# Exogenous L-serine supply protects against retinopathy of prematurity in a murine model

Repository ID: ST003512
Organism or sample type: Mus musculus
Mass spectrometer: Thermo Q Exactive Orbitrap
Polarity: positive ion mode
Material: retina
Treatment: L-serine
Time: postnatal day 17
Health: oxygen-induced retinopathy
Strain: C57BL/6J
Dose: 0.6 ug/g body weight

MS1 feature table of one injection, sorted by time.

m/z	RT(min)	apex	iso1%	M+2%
574.8119	9.78	2.8e4	-	-
156.0717	9.78	2.6e4	-	-
118.0635	9.81	2.5e5	-	-
123.0966	9.81	1.2e5	-	-
248.0793	9.81	1.0e5	-	-
145.0137	9.81	4.8e4	-	-
110.0602	9.81	4.5e4	-	-
283.1156	9.81	4.3e4	-	-
170.0958	9.81	3.8e4	-	-
186.1845	9.81	2.6e4	-	-
224.0940	9.83	1.2e5	-	-
156.0761	9.83	9.0e4	-	-
188.0367	9.83	8.8e4	-	-
73.0783	9.83	7.9e4	-	-
76.0884	9.83	7.7e4	-	-
80.0499	9.83	7.2e4	-	-
163.0708	9.83	4.5e4	-	-
208.0629	9.83	4.0e4	-	-
178.0703	9.83	3.8e4	-	-
342.0718	9.83	3.4e4	-	-
186.0576	9.83	2.9e4	-	-
136.0473	9.85	7.0e4	-	-
291.1538	9.85	6.7e4	-	-
260.0575	9.85	5.2e4	-	-
225.1258	9.85	4.6e4	-	-
165.0166	9.85	4.3e4	-	-
220.0361	9.85	4.3e4	-	-
263.0814	9.85	3.9e4	-	-
269.0868	9.85	3.2e4	-	-
174.1595	9.85	3.2e4	-	-
127.0864	9.85	2.6e4	-	-
191.1043	9.87	2.9e5	-	-
204.0625	9.87	1.9e5	13	-
101.0695	9.87	1.4e5	-	-
160.1075	9.87	1.4e5	-	-
137.0594	9.87	1.2e5	-	-
136.1040	9.87	9.6e4	-	-
226.0441	9.87	9.2e4	-	-
109.0649	9.87	8.4e4	-	-
322.1056	9.87	8.3e4	-	-
165.0923	9.87	6.6e4	-	-
192.1557	9.87	4.1e4	-	-
185.0526	9.87	3.4e4	-	-
117.0574	9.87	3.4e4	-	-
119.0726	9.87	3.3e4	-	-
91.0702	9.87	2.8e4	-	-
194.8856	9.87	2.5e4	-	-
284.1341	9.87	2.5e4	-	-
121.0647	9.90	3.0e5	8	14
103.0544	9.90	1.3e5	-	-
213.0974	9.90	1.2e5	-	-
144.0958	9.90	9.8e4	-	-
173.0810	9.90	8.1e4	-	-
212.0632	9.90	6.7e4	-	-
129.0914	9.90	4.0e4	-	-
155.0699	9.90	2.8e4	-	-
247.1078	9.90	2.7e4	-	-
156.0737	9.93	3.0e5	-	-
98.0780	9.93	2.7e5	-	-
182.0354	9.93	1.9e5	10	-
136.0462	9.93	9.5e4	-	-
194.0441	9.93	9.0e4	-	-
243.1079	9.93	8.7e4	-	-
107.0493	9.93	6.6e4	-	-
344.0893	9.93	6.4e4	-	-
183.0777	9.93	6.2e4	-	-
165.0152	9.93	6.1e4	-	-
123.0189	9.93	4.4e4	-	-
192.0589	9.93	3.8e4	-	-
129.0640	9.93	3.7e4	-	-
126.0724	9.93	3.2e4	-	-
194.1121	9.93	3.1e4	-	-
175.0572	9.93	3.0e4	-	-
228.0372	9.93	2.9e4	-	-
119.0254	9.93	2.9e4	-	-
192.0860	9.93	2.7e4	-	-
190.0604	9.93	2.7e4	-	-
184.0847	9.95	9.5e4	-	-
181.0326	9.95	8.6e4	-	-
256.0786	9.95	3.3e4	-	-
214.0895	9.95	3.2e4	-	-
271.0913	9.97	2.4e5	9	-
139.0498	9.97	1.8e5	-	-
234.0962	9.97	1.0e5	-	-
147.0759	9.97	5.5e4	-	-
174.1230	9.97	3.3e4	-	-
204.1736	9.99	9.1e4	-	-
242.0624	9.99	8.7e4	-	-
118.1088	9.99	6.3e4	-	-
174.1117	9.99	4.8e4	-	-
204.0974	9.99	4.7e4	-	-
93.0576	9.99	4.2e4	-	-
275.1337	9.99	4.0e4	-	-
123.0844	9.99	3.6e4	-	-
219.9945	9.99	2.7e4	-	-
130.1125	10.01	1.9e5	-	-
220.0806	10.01	1.9e5	-	-
379.1155	10.01	6.7e4	-	-
206.1013	10.01	5.4e4	-	-
231.0967	10.01	4.1e4	-	-
184.0597	10.01	3.7e4	-	-
188.0658	10.01	3.4e4	-	-
207.0604	10.01	2.6e4	-	-
108.0479	10.01	2.6e4	-	-
90.0554	10.01	2.5e4	-	-
203.1018	10.04	2.2e5	-	-
242.0059	10.04	9.9e4	-	-
235.9980	10.04	7.9e4	-	-
70.0657	10.04	5.6e4	-	-
257.9797	10.04	5.0e4	-	-
491.1854	10.04	4.4e4	-	-
160.0962	10.04	3.3e4	-	-
186.0866	10.04	2.8e4	-	-
188.0909	10.04	2.7e4	-	-
159.0508	10.04	2.7e4	-	-
187.0706	10.04	2.6e4	-	-
177.0387	10.06	2.4e5	5	-
95.0131	10.06	1.9e5	-	-
103.9555	10.06	1.5e5	-	-
84.0950	10.06	1.2e5	-	-
141.0178	10.06	7.8e4	-	-
130.9662	10.06	7.7e4	-	-
192.0495	10.06	7.5e4	-	-
146.1535	10.06	5.0e4	-	-
129.0182	10.06	4.9e4	-	-
319.0445	10.06	4.6e4	-	-
261.0414	10.06	3.8e4	-	-
276.9975	10.06	3.1e4	-	-
235.0915	10.06	2.7e4	-	-
144.0651	10.08	2.8e5	-	-
310.1119	10.08	1.7e5	12	-
284.0787	10.08	1.6e5	14	-
102.0552	10.08	1.4e5	-	-
176.0910	10.08	1.2e5	-	-
292.1015	10.08	1.2e5	-	-
199.0206	10.08	1.0e5	-	-
326.0946	10.08	8.0e4	-	-
304.1128	10.08	7.9e4	-	-
229.1538	10.08	7.3e4	-	-
287.0353	10.08	7.0e4	-	-
112.0758	10.08	6.3e4	-	-
89.0349	10.08	5.7e4	-	-
342.0684	10.08	4.8e4	-	-
82.0656	10.08	4.2e4	-	-
98.0604	10.08	4.0e4	-	-
279.0520	10.08	4.0e4	-	-
121.0284	10.08	3.1e4	-	-
226.0675	10.08	2.7e4	-	-
85.0775	10.08	2.7e4	-	-
330.0573	10.10	1.4e5	-	-
218.1378	10.10	1.3e5	13	-
131.0831	10.10	1.0e5	-	-
208.0627	10.10	5.3e4	-	-
218.1127	10.10	4.4e4	-	-
270.1185	10.10	3.6e4	-	-
439.1908	10.10	3.1e4	-	-
433.1915	10.10	2.8e4	-	-
324.8446	10.10	2.7e4	-	-
104.0897	10.12	1.7e5	-	-
156.0762	10.12	9.4e4	-	-
105.9537	10.12	7.0e4	-	-
221.0024	10.12	5.2e4	-	-
227.1129	10.12	3.6e4	-	-
236.9762	10.12	2.9e4	-	-
233.0337	10.12	2.8e4	-	-
85.0782	10.12	2.8e4	-	-
421.1806	10.12	2.6e4	-	-
84.0670	10.14	1.2e5	-	-
84.0955	10.14	8.4e4	-	-
144.9497	10.14	4.5e4	-	-
178.1067	10.14	4.1e4	-	-
297.1467	10.14	3.1e4	-	-
306.0606	10.14	3.1e4	-	-
104.0905	10.17	2.2e5	8	-
386.0248	10.17	2.9e4	-	-
448.0282	10.17	2.9e4	-	-
130.0585	10.19	2.7e5	-	-
426.0463	10.19	1.7e5	-	-
370.0511	10.19	1.6e5	15	-
105.9537	10.19	7.0e4	-	-
371.1119	10.19	7.0e4	-	-
298.1136	10.19	5.1e4	-	-
166.0717	10.19	4.6e4	-	-
233.0623	10.19	3.1e4	-	-
468.0938	10.19	2.9e4	-	-
349.0657	10.19	2.7e4	-	-
253.1284	10.19	2.7e4	-	-
160.1075	10.21	1.3e5	-	-
134.0445	10.21	3.4e4	-	-
233.0758	10.21	3.2e4	-	-
255.0577	10.21	3.0e4	-	-
156.0762	10.23	1.1e5	-	-
121.0318	10.23	6.2e4	-	-
226.0371	10.23	3.1e4	-	-
378.1319	10.23	2.5e4	-	-
287.0088	10.25	2.2e5	-	-
230.1127	10.25	1.0e5	-	-
227.0451	10.25	4.2e4	-	-
294.1107	10.25	3.7e4	-	-
207.0180	10.25	3.4e4	-	-
285.0684	10.25	3.0e4	-	-
311.1226	10.27	2.3e5	14	-
202.0702	10.27	1.5e5	-	-
187.1070	10.27	4.3e4	-	-
260.0731	10.27	2.9e4	-	-
250.9868	10.27	2.8e4	-	-
104.0514	10.29	2.4e5	-	-
180.0682	10.29	2.3e5	-	-
172.0598	10.29	2.2e5	-	-
228.0259	10.29	9.6e4	-	-
298.1000	10.29	3.7e4	-	-
276.1179	10.29	3.1e4	-	-
235.1280	10.29	2.8e4	-	-
265.0843	10.32	7.8e4	-	-
229.0494	10.32	7.5e4	-	-
103.0256	10.32	5.1e4	-	-
235.9955	10.32	2.9e4	-	-
203.0518	10.34	3.1e5	6	-
290.1335	10.34	2.7e5	11	-
150.0337	10.34	2.5e5	-	-
290.1587	10.34	8.0e4	-	-
86.0605	10.34	8.0e4	-	-
275.1590	10.34	7.3e4	-	-
312.1155	10.34	7.3e4	-	-
218.0207	10.34	6.9e4	24	-
239.0005	10.34	4.8e4	-	-
328.0893	10.34	3.2e4	-	-
243.0942	10.37	2.6e5	9	-
186.0755	10.39	1.9e5	9	-
156.0763	10.39	1.3e5	7	-
213.1225	10.39	1.0e5	12	-
126.0548	10.39	1.0e5	-	-
221.1123	10.39	9.6e4	-	-
259.0681	10.39	4.2e4	-	-
88.0220	10.39	3.8e4	-	-
165.0875	10.39	3.2e4	-	-
120.0475	10.39	3.1e4	-	-
121.9661	10.41	1.6e5	-	-
103.9553	10.41	1.3e5	-	-
219.0467	10.41	1.0e5	-	-
219.1331	10.41	7.0e4	-	-
123.9642	10.41	6.0e4	-	-
206.0654	10.46	7.3e4	-	-
291.0699	10.46	7.2e4	-	-
164.0734	10.46	6.8e4	-	-
112.0870	10.46	4.6e4	-	-
98.0716	10.46	4.5e4	-	-
190.0703	10.48	2.9e5	-	-
212.0520	10.48	2.5e5	-	-
120.0111	10.48	1.9e5	-	-
146.0808	10.48	1.2e5	-	-
147.0469	10.48	1.0e5	-	-
172.0598	10.48	6.9e4	-	-
128.0705	10.48	5.7e4	-	-
188.1274	10.48	4.6e4	-	-
174.0326	10.48	4.0e4	-	-
172.0962	10.48	3.5e4	-	-
74.0242	10.51	2.5e5	-	-
70.0293	10.51	1.6e5	-	-
98.0240	10.51	1.5e5	-	-
220.0183	10.51	1.4e5	-	-
276.0134	10.51	1.1e5	-	-
140.0372	10.51	9.2e4	-	-
254.0315	10.51	7.0e4	-	-
373.0840	10.51	6.7e4	-	-
235.9922	10.51	6.7e4	-	-
126.0912	10.51	6.2e4	-	-
277.0884	10.51	4.1e4	-	-
395.0660	10.51	3.6e4	-	-
111.0554	10.51	3.4e4	-	-
118.0651	10.51	3.0e4	-	-
233.1486	10.51	3.0e4	-	-
407.1096	10.51	2.7e4	-	-
270.1438	10.51	2.6e4	-	-
177.0520	10.51	2.6e4	-	-
252.0717	10.53	1.3e5	11	-
156.0763	10.53	1.0e5	-	-
248.1118	10.53	9.4e4	-	-
211.1045	10.53	2.6e4	-	-
144.9509	10.56	2.6e4	-	-
310.0555	10.58	4.1e4	-	-
126.0217	10.58	3.2e4	-	-
207.0603	10.58	3.0e4	-	-
288.0736	10.60	1.2e5	-	-
133.0605	10.60	1.1e5	-	-
148.0963	10.60	1.0e5	-	-
76.0398	10.60	3.3e4	-	-
233.1123	10.62	2.2e5	10	-
144.0651	10.62	2.0e5	6	-
270.0631	10.62	8.4e4	-	-
309.1279	10.62	6.6e4	-	-
284.0787	10.62	5.0e4	-	-
652.0509	10.62	3.7e4	-	-
186.0753	10.64	2.2e5	8	-
96.0447	10.64	8.6e4	-	-
203.1383	10.64	4.5e4	-	-
109.0762	10.64	4.4e4	-	-
262.1024	10.64	2.7e4	-	-
630.0690	10.67	1.3e5	-	-
70.0761	10.67	1.1e5	-	-
405.0084	10.67	6.8e4	-	-
426.9902	10.67	4.7e4	-	-
184.0267	10.67	4.1e4	-	-
206.1014	10.67	2.7e4	-	-
70.0548	10.69	2.0e5	-	-
422.0346	10.69	3.8e4	-	-
625.1138	10.69	2.9e4	-	-
78.3581	10.71	4.6e4	-	-
88.4601	10.71	4.3e4	-	-
100.6468	10.71	3.7e4	-	-
827.7363	10.71	3.1e4	-	-
629.0513	10.71	2.8e4	-	-
70.0553	10.73	2.2e5	-	-
284.0978	10.73	1.8e5	-	-
85.0289	10.73	1.5e5	-	-
245.1601	10.73	1.5e5	-	-
221.0162	10.73	1.4e5	-	-
371.3144	10.73	1.2e5	-	-
291.0705	10.73	1.2e5	-	-
166.0856	10.73	1.1e5	-	-
103.9555	10.73	8.4e4	-	-
103.0756	10.73	8.0e4	-	-
276.1431	10.73	6.8e4	-	-
125.0901	10.73	6.5e4	-	-
84.6886	10.73	6.5e4	-	-
310.2576	10.73	6.1e4	-	-
347.2417	10.73	5.7e4	-	-
228.2315	10.73	5.5e4	-	-
303.2155	10.73	4.4e4	-	-
646.0435	10.73	4.3e4	-	-
171.1373	10.73	4.0e4	-	-
168.0649	10.73	3.8e4	-	-
157.2615	10.73	3.5e4	-	-
403.1370	10.73	3.4e4	-	-
684.0809	10.73	3.2e4	-	-
115.7275	10.73	3.0e4	-	-
723.1494	10.76	2.4e5	23	-
122.1086	10.76	2.0e5	-	-
98.0603	10.76	1.3e5	-	-
80.0499	10.76	9.8e4	-	-
283.1310	10.76	8.9e4	-	-
79.0421	10.76	7.7e4	-	-
84.6879	10.76	5.8e4	-	-
133.9974	10.76	4.5e4	-	-
205.0891	10.76	4.1e4	-	-
115.5385	10.76	4.1e4	-	-
353.8403	10.76	3.9e4	-	-
905.8396	10.76	3.9e4	-	-
462.1590	10.76	3.7e4	-	-
122.0712	10.76	3.6e4	-	-
91.6856	10.76	3.3e4	-	-
78.3274	10.76	3.1e4	-	-
279.5787	10.76	3.0e4	-	-
206.0658	10.76	2.8e4	-	-
86.8214	10.76	2.6e4	-	-
68.0500	10.79	1.3e5	-	-
231.1331	10.79	1.1e5	-	-
121.0874	10.79	9.2e4	-	-
115.7234	10.79	7.0e4	-	-
192.1222	10.79	6.3e4	-	-
116.4190	10.79	6.1e4	-	-
88.4594	10.79	5.3e4	-	-
124.0883	10.79	4.9e4	-	-
574.8124	10.79	3.6e4	-	-
100.6472	10.79	3.3e4	-	-
225.0318	10.79	3.1e4	-	-
157.2626	10.79	3.1e4	-	-
187.1545	10.79	3.0e4	-	-
83.7903	10.79	2.6e4	-	-
84.6397	10.79	2.5e4	-	-
117.0505	10.81	9.5e4	-	-
74.0726	10.81	6.8e4	-	-
205.0024	10.81	5.9e4	-	-
221.8752	10.81	5.4e4	-	-
78.3591	10.81	5.1e4	-	-
78.3601	10.81	4.9e4	-	-
88.4586	10.81	3.0e4	-	-
89.7853	10.81	2.8e4	-	-
115.5391	10.81	2.7e4	-	-
67.1586	10.81	2.7e4	-	-
70.0761	10.83	3.0e5	-	-
69.8942	10.83	4.4e4	-	-
78.3279	10.83	3.9e4	-	-
133.9990	10.83	3.8e4	-	-
462.1617	10.83	3.2e4	-	-
220.0215	10.83	3.2e4	-	-
489.7773	10.83	2.8e4	-	-
684.0723	10.83	2.6e4	-	-
100.6478	10.83	2.5e4	-	-
78.3585	10.85	4.6e4	-	-
74.0727	10.85	4.0e4	-	-
300.0371	10.85	3.8e4	-	-
70.0551	10.87	2.0e5	-	-
262.1275	10.87	1.8e5	12	-
122.0602	10.87	1.2e5	-	-
134.0808	10.87	1.1e5	-	-
194.0471	10.87	7.2e4	-	-
282.0268	10.87	5.6e4	-	-
176.0911	10.87	3.1e4	-	-
93.0406	10.87	2.6e4	-	-
